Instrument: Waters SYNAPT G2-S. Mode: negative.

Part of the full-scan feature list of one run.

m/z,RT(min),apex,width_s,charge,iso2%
503.119,6.23,2.1e4,5,1,-
457.113,6.23,1.3e4,5,1,-
510.252,6.23,1.0e4,6,1,-
253.051,6.23,1.0e4,5,-,-
367.176,6.26,1.1e4,14,1,-
499.197,6.27,2.5e4,5,1,-
426.195,6.27,1.0e4,5,1,-
269.046,6.31,1.3e6,5,1,1
329.103,6.31,1.6e5,5,1,-
187.098,6.31,6.2e4,4,1,-
209.080,6.31,2.1e4,4,1,-
125.097,6.31,1.3e4,4,-,-
443.218,6.32,2.7e4,4,1,4
354.137,6.32,1.9e4,4,-,-
301.035,6.32,1.5e4,5,1,-
345.228,6.34,2.5e4,4,1,-
622.250,6.34,1.3e4,4,1,-
425.172,6.34,1.1e4,6,1,-
352.122,6.36,5.9e4,4,1,-
245.139,6.36,1.9e4,4,-,-
436.224,6.38,4.4e4,7,1,4
350.106,6.38,2.7e4,4,1,-
351.217,6.38,1.5e4,4,1,-
356.153,6.41,3.9e4,4,1,-
503.300,6.41,2.6e4,5,1,11
381.227,6.41,2.3e4,5,1,-
395.209,6.44,1.2e4,5,-,-
514.284,6.46,2.0e6,5,1,7
582.271,6.46,3.2e4,5,1,12
1051.554,6.46,2.4e4,4,1,23
510.252,6.47,2.9e4,4,1,-
253.051,6.49,2.5e4,4,-,-
289.071,6.51,2.4e4,4,1,-
285.076,6.51,1.4e4,5,1,-
439.187,6.52,4.8e4,5,1,-
441.202,6.52,1.9e4,4,1,-
363.181,6.52,1.5e4,11,-,-
512.268,6.54,2.8e5,4,1,-
287.056,6.54,1.3e5,4,1,-
379.166,6.54,6.2e4,4,1,-
343.212,6.54,4.6e4,13,1,-
364.181,6.54,1.3e4,6,-,-
315.123,6.58,1.7e4,5,-,-
356.153,6.58,1.0e4,5,1,-
498.289,6.59,5.9e4,5,1,3
409.176,6.62,1.0e6,5,1,2
431.158,6.62,8.5e4,5,1,4
259.108,6.62,2.2e4,5,1,-
471.224,6.64,1.3e4,6,1,-
381.191,6.64,1.3e4,14,1,-
283.024,6.64,9.8e3,7,-,-
253.051,6.66,1.5e6,4,1,-
379.212,6.66,1.5e4,4,1,-
333.170,6.67,6.7e4,9,1,4
483.202,6.67,1.9e4,5,1,6
473.108,6.67,1.5e4,4,-,-
367.176,6.67,1.3e4,4,1,-
255.066,6.69,2.0e5,4,1,-
461.169,6.69,1.2e5,5,1,4
274.095,6.69,2.0e4,9,1,-
424.163,6.69,9.9e3,5,1,-
439.187,6.71,1.8e6,5,1,3
289.119,6.71,4.6e4,5,1,-
285.040,6.71,3.5e4,4,1,-
475.163,6.71,1.4e4,5,1,-
441.214,6.71,1.4e4,6,-,-
487.236,6.71,1.0e4,5,1,-
489.321,6.72,1.4e5,4,1,4
409.187,6.72,1.2e4,10,1,-
557.307,6.72,9.8e3,4,1,-
257.082,6.76,2.7e5,5,1,-
301.144,6.76,1.2e5,5,1,-
503.300,6.76,6.0e4,4,1,6
283.061,6.78,4.9e4,4,-,-
544.294,6.78,2.9e4,5,-,-
512.267,6.78,2.5e4,5,-,-
1189.561,6.80,1.4e4,5,1,22
291.121,6.80,1.3e4,4,-,-
498.289,6.82,4.3e5,3,1,6
269.139,6.82,3.7e4,4,-,-
201.113,6.82,3.5e4,6,1,-
315.051,6.82,2.0e4,6,-,-
223.095,6.82,1.0e4,6,-,-
485.221,6.84,1.8e5,4,1,8
807.296,6.84,1.9e4,4,1,-
507.202,6.84,1.6e4,4,1,-
496.273,6.86,3.6e4,5,1,-
514.284,6.87,2.7e6,4,1,7
1051.554,6.87,5.3e4,3,1,22
582.271,6.87,3.4e4,5,1,-
313.108,6.89,1.1e5,5,1,2
440.211,6.91,1.6e4,4,1,-
329.103,6.92,4.3e4,4,1,-
351.085,6.92,1.5e4,4,-,-
489.321,6.94,3.2e4,5,1,6
503.337,6.94,2.1e4,5,1,-
817.343,6.94,1.1e4,6,1,15
895.374,6.96,1.4e4,7,1,15
485.221,6.99,3.3e5,5,1,-
496.273,6.99,8.9e4,4,1,-
